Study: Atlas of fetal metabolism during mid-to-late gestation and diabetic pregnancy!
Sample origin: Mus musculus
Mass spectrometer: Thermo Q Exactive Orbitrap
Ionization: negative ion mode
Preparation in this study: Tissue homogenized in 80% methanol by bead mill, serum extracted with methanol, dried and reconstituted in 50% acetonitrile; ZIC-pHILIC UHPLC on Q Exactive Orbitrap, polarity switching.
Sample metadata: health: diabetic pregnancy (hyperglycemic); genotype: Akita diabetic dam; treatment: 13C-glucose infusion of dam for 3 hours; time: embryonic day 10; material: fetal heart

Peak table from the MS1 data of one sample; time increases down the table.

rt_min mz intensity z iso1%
7.80 121.0137 1.7e4 - -
7.85 411.0741 2.7e5 1 26
7.85 341.1082 1.4e5 - -
7.85 377.0012 9.5e4 - -
7.85 417.0943 9.0e4 - -
7.85 196.0277 8.8e4 - -
7.85 556.1043 5.8e4 - -
7.85 298.9714 4.3e4 - -
7.85 375.9490 4.2e4 - -
7.85 233.0197 3.4e4 - -
7.85 414.0841 2.7e4 - -
7.85 281.9773 2.5e4 - -
7.85 272.1079 2.2e4 - -
7.90 182.9364 1.3e5 - -
7.90 130.9996 1.3e5 - -
7.90 433.0559 8.7e4 - -
7.90 453.0725 7.4e4 - -
7.90 193.0345 6.6e4 - -
7.90 217.0822 5.8e4 - -
7.90 231.0041 2.8e4 - -
7.90 236.0228 2.4e4 - -
7.95 291.0766 2.5e5 - -
7.95 152.5333 2.3e5 2 13
7.95 150.0576 2.2e5 1 19
7.95 293.0421 2.0e5 - -
7.95 271.0603 1.9e5 1 31
7.95 173.0080 1.8e5 - -
7.95 144.0051 1.4e5 - -
7.95 168.0234 1.3e5 - -
7.95 593.1428 1.3e5 - -
7.95 320.0104 1.2e5 - -
7.95 328.0578 1.1e5 - -
7.95 594.1433 8.3e4 - -
7.95 324.0933 7.2e4 - -
7.95 302.0987 7.1e4 - -
7.95 344.0052 5.4e4 - -
7.95 181.0245 4.8e4 - -
7.95 521.1307 4.1e4 - -
7.95 308.0417 4.0e4 - -
7.95 112.0107 3.7e4 - -
7.95 295.0930 3.7e4 - -
7.95 488.1607 3.6e4 - -
7.95 302.0542 3.6e4 - -
7.95 316.1147 3.1e4 - -
7.95 434.1226 3.1e4 - -
7.95 185.1537 1.9e4 - -
8.01 307.1142 2.6e5 - -
8.01 182.9545 1.1e5 - -
8.01 146.0595 7.0e4 - -
8.01 169.0299 6.2e4 - -
8.01 454.1254 5.7e4 - -
8.01 306.0577 5.7e4 - -
8.01 272.0885 5.1e4 - -
8.01 476.1079 4.7e4 - -
8.01 301.1146 4.5e4 - -
8.01 418.0679 3.8e4 - -
8.01 219.0503 3.8e4 - -
8.01 182.9466 3.5e4 - -
8.01 218.0299 3.4e4 - -
8.01 329.0298 3.3e4 - -
8.01 162.0297 2.9e4 - -
8.06 315.0803 2.7e5 - -
8.06 469.1251 2.6e5 1 32
8.06 168.0267 2.6e5 - -
8.06 146.0205 2.4e5 - -
8.06 489.1414 1.9e5 1 23
8.06 152.0008 1.6e5 - -
8.06 146.0569 1.6e5 - -
8.06 204.0504 1.5e5 - -
8.06 146.0317 1.4e5 - -
8.06 146.0361 1.3e5 - -
8.06 316.0837 1.3e5 - -
8.06 182.9879 1.2e5 - -
8.06 498.1464 8.5e4 - -
8.06 397.1136 8.5e4 - -
8.06 475.1453 7.6e4 - -
8.06 357.1331 7.3e4 1 33
8.06 147.0942 6.8e4 - -
8.06 107.0440 5.9e4 - -
8.06 188.9615 5.9e4 - -
8.06 190.0349 5.9e4 - -
8.06 144.0654 5.6e4 - -
8.06 182.9294 5.4e4 - -
8.06 96.9646 5.3e4 - -
8.06 292.0668 5.3e4 - -
8.06 202.0024 5.3e4 - -
8.06 243.0618 4.3e4 - -
8.06 96.9564 4.0e4 - -
8.06 182.9777 3.8e4 - -
8.06 296.1083 3.8e4 - -
8.06 184.9515 3.8e4 - -
8.06 170.0196 3.4e4 - -
8.06 147.0605 3.4e4 - -
8.06 287.1005 3.1e4 - -
8.06 184.0006 3.1e4 - -
8.06 205.0710 3.0e4 - -
8.06 266.0407 2.9e4 - -
8.06 331.0452 2.7e4 - -
8.06 349.1194 2.7e4 - -
8.06 185.0265 2.6e4 - -
8.06 176.0271 2.5e4 - -
8.11 258.0380 2.6e5 1 29
8.11 293.0986 2.4e5 - -
8.11 135.0386 1.3e5 - -
8.11 317.0870 1.3e5 - -
8.11 104.0614 1.2e5 - -
8.11 201.0589 1.2e5 - -
8.11 295.1050 1.1e5 - -
8.11 294.1018 1.0e5 - -
8.11 477.1673 9.5e4 - -
8.11 182.8971 9.4e4 - -
8.11 96.9576 8.2e4 - -
8.11 202.0622 8.0e4 - -
8.11 282.0283 7.8e4 - -
8.11 244.0981 7.3e4 - -
8.11 96.9427 6.2e4 - -
8.11 149.0485 5.4e4 - -
8.11 180.9510 5.3e4 - -
8.11 243.9568 5.3e4 - -
8.11 512.1768 5.2e4 - -
8.11 280.0200 4.7e4 - -
8.11 499.1500 4.6e4 - -
8.11 226.0478 4.2e4 - -
8.11 548.1897 4.2e4 - -
8.11 156.0654 3.7e4 - -
8.11 182.0436 3.3e4 - -
8.11 297.0823 3.2e4 - -
8.11 652.1912 3.1e4 - -
8.11 184.8932 2.9e4 - -
8.11 127.0388 2.9e4 - -
8.11 72.0077 2.3e4 - -
8.16 146.0927 2.7e5 - -
8.16 147.0418 2.5e5 - -
8.16 84.0078 2.3e5 - -
8.16 168.0419 2.0e5 - -
8.16 659.2299 1.9e5 1 58
8.16 294.0509 1.7e5 - -
8.16 146.0339 1.7e5 1 18
8.16 427.1242 1.7e5 - -
8.16 476.1641 1.5e5 - -
8.16 200.0683 1.4e5 - -
8.16 228.0634 1.3e5 - -
8.16 280.0353 1.2e5 - -
8.16 95.9604 1.2e5 - -
8.16 441.1035 1.1e5 - -
8.16 351.0932 9.9e4 1 35
8.16 365.1239 9.2e4 - -
8.16 211.0239 8.5e4 - -
8.16 478.1708 8.3e4 1 40
8.16 189.0396 7.5e4 - -
8.16 162.9567 7.2e4 - -
8.16 183.0304 6.3e4 - -
8.16 98.9725 6.0e4 - -
8.16 147.0966 6.0e4 - -
8.16 695.2430 5.9e4 - -
8.16 842.2960 5.8e4 - -
8.16 96.9713 5.3e4 - -
8.16 170.0332 5.0e4 - -
8.16 681.2118 4.9e4 - -
8.16 99.0072 4.6e4 - -
8.16 154.0260 4.3e4 - -
8.16 242.0791 3.7e4 - -
8.16 682.2142 3.5e4 - -
8.16 283.0976 2.8e4 - -
8.21 145.9986 2.6e5 - -
8.21 174.0872 2.0e5 - -
8.21 96.9792 8.5e4 - -
8.21 244.1023 8.0e4 - -
8.21 96.9585 7.2e4 - -
8.21 131.0813 7.0e4 - -
8.21 174.1023 6.6e4 - -
8.21 182.9741 4.7e4 - -
8.21 397.1287 4.7e4 - -
8.21 624.1686 4.3e4 - -
8.21 174.0119 4.2e4 - -
8.21 213.0161 4.2e4 - -
8.21 174.0097 4.0e4 - -
8.21 174.0717 3.8e4 - -
8.21 245.0557 3.6e4 - -
8.21 186.0247 3.3e4 - -
8.21 223.0275 3.0e4 - -
8.21 247.0930 3.0e4 - -
8.21 534.1587 3.0e4 - -
8.21 337.1278 2.7e4 - -
8.27 334.1250 1.9e5 - -
8.27 175.0368 9.3e4 - -
8.27 133.0260 7.5e4 - -
8.27 645.2149 6.8e4 - -
8.27 462.1485 6.5e4 - -
8.27 343.1266 5.1e4 - -
8.27 267.0719 5.0e4 - -
8.27 142.0497 4.7e4 - -
8.27 279.0826 4.4e4 - -
8.27 283.1044 3.9e4 - -
8.27 427.0877 3.7e4 - -
8.27 382.0996 3.3e4 - -
8.27 196.0240 3.0e4 - -
8.27 143.0113 2.1e4 - -
8.32 114.0183 2.9e5 - -
8.32 301.0647 2.2e5 - -
